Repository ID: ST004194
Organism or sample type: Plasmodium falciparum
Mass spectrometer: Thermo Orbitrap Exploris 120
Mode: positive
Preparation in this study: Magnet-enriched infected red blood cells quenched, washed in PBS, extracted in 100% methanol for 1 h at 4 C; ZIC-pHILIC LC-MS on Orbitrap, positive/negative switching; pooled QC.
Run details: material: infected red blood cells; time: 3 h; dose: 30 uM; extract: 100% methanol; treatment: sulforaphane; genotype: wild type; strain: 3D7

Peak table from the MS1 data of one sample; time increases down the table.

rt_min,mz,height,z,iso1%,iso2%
12.17,215.175,3.3e5,-,-,-
12.17,348.140,3.2e5,-,-,-
12.17,566.428,2.4e5,-,-,-
12.17,340.750,2.3e5,-,-,-
12.17,350.049,2.3e5,-,-,-
12.19,262.140,7.4e5,-,-,-
12.19,676.797,4.1e5,-,-,-
12.19,774.774,2.8e5,-,-,-
12.21,142.948,2.2e6,-,-,-
12.21,508.003,7.9e5,-,-,-
12.21,360.884,7.8e5,-,-,-
12.21,279.093,2.6e5,-,-,-
12.22,600.802,1.0e6,-,-,-
12.22,227.168,3.9e5,-,-,-
12.22,698.779,3.8e5,-,-,-
12.22,818.737,2.7e5,-,-,-
12.24,382.866,1.8e6,-,-,-
12.24,796.755,3.0e5,-,-,-
12.25,502.825,8.2e5,-,-,-
12.25,622.784,7.3e5,-,-,-
12.25,742.743,4.6e5,-,-,-
12.25,720.761,3.7e5,-,-,-
12.27,464.335,1.6e6,2,51,-
12.27,285.241,1.3e6,-,-,-
12.27,404.848,7.6e5,-,-,-
12.27,621.384,4.6e5,1,35,-
12.27,340.274,4.4e5,-,-,-
12.27,644.766,3.0e5,-,-,-
12.27,229.182,2.9e5,-,-,-
12.27,304.162,2.3e5,-,-,-
12.28,546.788,3.1e5,-,-,-
12.28,796.949,2.7e5,-,-,-
12.28,234.145,2.6e5,-,-,-
12.28,786.707,2.4e5,-,-,-
12.30,284.889,1.2e6,-,-,-
12.30,426.830,5.5e5,-,-,-
12.30,284.172,4.9e5,-,-,-
12.30,524.807,4.5e5,-,-,-
12.30,340.278,2.3e5,-,-,-
12.31,164.930,1.8e6,-,-,-
12.31,744.083,1.3e6,-,-,-
12.31,306.871,9.8e5,-,-,-
12.31,372.545,4.3e5,2,27,-
12.31,328.853,4.0e5,-,-,-
12.31,227.168,3.5e5,-,-,-
12.31,448.812,3.3e5,-,-,-
12.31,412.835,3.3e5,-,-,-
12.33,144.982,1.8e6,-,-,-
12.33,72.081,1.8e6,-,-,-
12.33,77.944,1.2e6,-,-,-
12.33,146.980,8.5e5,-,-,-
12.33,130.159,6.1e5,-,-,-
12.33,78.056,4.6e5,-,-,-
12.33,360.256,4.5e5,2,40,-
12.36,74.096,2.1e6,1,5,-
12.36,186.912,1.8e6,-,-,-
12.36,226.904,1.5e6,-,-,-
12.36,745.087,3.4e5,-,-,-
12.36,204.922,3.4e5,-,-,-
12.36,343.706,3.3e5,-,-,-
12.36,482.823,3.3e5,-,-,-
12.36,500.860,2.3e5,-,-,-
12.37,266.897,1.0e6,-,-,-
12.37,544.824,2.5e5,-,-,-
12.39,332.869,4.4e5,-,-,-
12.39,376.859,2.4e5,-,-,-
12.40,158.165,8.9e5,-,-,-
12.40,475.827,5.9e5,-,-,-
12.40,352.755,4.2e5,-,-,-
12.40,589.045,4.0e5,-,-,-
12.40,460.841,3.5e5,-,-,-
12.40,584.089,3.5e5,-,-,-
12.40,465.337,3.0e5,-,-,-
12.40,405.200,2.3e5,-,-,-
12.42,611.026,2.7e5,-,-,-
12.42,405.010,2.6e5,-,-,-
12.42,409.316,2.4e5,-,-,-
12.48,410.234,6.4e5,-,-,-
12.52,180.105,2.5e5,-,-,-
12.54,279.686,1.3e6,-,-,-
12.55,217.104,2.9e5,-,-,-
12.55,475.308,2.7e5,-,-,-
12.62,280.188,3.6e5,2,31,-
12.63,374.156,1.3e6,1,17,-
12.72,720.775,3.8e5,-,-,-
12.74,468.206,6.5e5,-,-,-
12.75,475.303,3.5e5,-,-,-
12.77,261.131,2.8e5,-,-,-
12.78,235.921,7.6e5,-,-,-
12.78,613.159,4.5e5,1,27,-
12.78,782.776,4.4e5,-,-,-
12.78,990.759,4.0e5,-,-,-
12.78,479.197,3.9e5,-,-,-
12.78,853.794,3.6e5,-,-,-
12.80,658.775,6.7e5,-,-,-
12.80,341.885,3.5e5,-,-,-
12.80,698.769,3.0e5,-,-,-
12.80,780.804,2.6e5,-,-,-
12.81,314.903,7.2e5,-,-,-
12.81,398.885,4.3e5,-,-,-
12.81,760.794,3.9e5,-,-,-
12.81,948.768,3.1e5,-,-,-
12.81,486.317,2.5e5,-,-,-
12.83,486.839,1.9e6,-,-,-
12.83,632.848,1.4e6,1,12,-
12.83,884.795,8.2e5,1,16,-
12.83,822.794,7.3e5,-,-,-
12.83,769.812,3.3e5,-,-,-
12.84,486.865,2.0e6,-,-,-
12.84,252.928,1.7e6,-,-,-
12.84,548.865,1.5e6,1,8,-
12.84,423.247,1.3e6,-,-,-
12.84,654.830,1.3e6,1,11,-
12.84,380.901,1.1e6,-,-,-
12.84,676.812,1.1e6,-,-,-
12.84,800.812,9.5e5,-,-,-
12.84,236.922,3.8e5,-,-,-
12.84,926.785,2.3e5,-,-,-
12.86,570.847,1.6e6,1,9,-
12.86,464.883,1.5e6,1,8,-
12.86,508.847,1.3e6,-,-,-
12.86,716.830,1.2e6,-,-,-
12.86,738.812,7.5e5,1,14,-
12.86,212.033,6.7e5,-,-,-
12.86,694.848,6.2e5,-,-,-
12.86,592.804,6.1e5,-,-,-
12.86,610.866,5.8e5,-,-,-
12.86,811.803,3.3e5,-,-,-
12.86,895.785,3.1e5,-,-,-
12.86,864.785,3.0e5,-,-,-
12.86,842.803,2.5e5,-,-,-
12.86,478.334,2.4e5,-,-,-
12.87,426.215,1.5e6,2,39,-
12.87,332.057,4.7e5,-,-,-
12.89,526.883,1.7e6,-,-,-
12.89,468.708,3.3e5,-,-,-
12.90,592.829,1.1e6,1,12,-
12.90,614.811,8.2e5,-,-,-
12.90,928.759,3.2e5,-,-,-
12.90,424.250,2.8e5,-,-,-
12.90,696.821,2.3e5,-,-,-
12.90,381.878,2.2e5,-,-,-
12.92,296.918,1.4e6,-,-,-
12.92,530.829,1.0e6,-,-,-
12.92,698.794,7.4e5,-,-,-
12.92,906.777,6.8e5,-,-,-
12.92,968.778,6.0e5,-,-,-
12.92,778.831,4.0e5,-,-,-
12.92,420.867,3.9e5,-,-,-
12.93,208.939,1.9e6,-,-,-
12.93,358.893,1.3e6,-,-,-
12.93,415.725,1.1e6,-,-,-
12.93,636.793,8.4e5,-,-,-
12.93,484.277,8.0e5,1,23,-
12.93,723.476,4.8e5,-,-,-
12.93,128.957,4.3e5,-,-,-
12.93,130.958,2.7e5,-,-,-
12.93,727.821,2.6e5,-,-,-
12.95,552.811,1.7e6,1,8,-
12.95,937.777,3.4e5,1,20,-
12.95,833.785,2.5e5,-,-,-
12.96,243.144,1.1e6,-,-,-
12.96,804.758,3.0e5,-,-,-
12.96,758.822,2.5e5,-,-,-
12.96,826.739,2.4e5,-,-,-
12.96,354.895,2.2e5,-,-,-
12.98,764.740,2.5e5,-,-,-
13.00,212.936,3.0e5,-,-,-
13.01,979.768,2.6e5,-,-,-
13.03,128.957,3.3e5,-,-,-
13.03,844.776,2.6e5,-,-,-
13.12,72.081,1.3e6,-,-,-
13.13,203.053,3.5e5,-,-,-
13.21,404.734,7.0e5,-,-,-
13.21,227.168,2.6e5,-,-,-
13.24,373.734,1.2e6,-,-,-
13.25,416.227,3.0e5,-,-,-
13.27,404.233,1.9e6,-,-,-
13.28,477.332,2.1e6,-,-,-
13.28,78.056,4.5e5,-,-,-
13.28,475.308,2.5e5,-,-,-
13.31,362.743,1.1e6,2,27,-
13.34,304.162,6.2e5,-,-,-
13.39,118.086,2.1e6,-,-,-
13.41,635.399,4.4e5,-,-,-
13.42,360.256,4.3e5,-,-,-
13.44,453.376,2.3e5,-,-,-
13.47,453.316,2.9e5,-,-,-
13.47,340.241,2.8e5,-,-,-
13.48,72.081,1.9e6,1,6,-
13.50,393.311,3.0e5,-,-,-
13.53,398.827,3.4e5,-,-,-
13.54,340.246,4.9e5,-,-,-
13.54,375.224,3.4e5,-,-,-
13.57,188.115,6.2e5,-,-,-
13.59,340.774,2.9e5,-,-,-
13.60,348.759,2.2e5,-,-,-
13.63,497.337,2.6e5,-,-,-
13.65,72.081,2.0e6,-,-,-
13.65,464.836,6.5e5,-,-,-
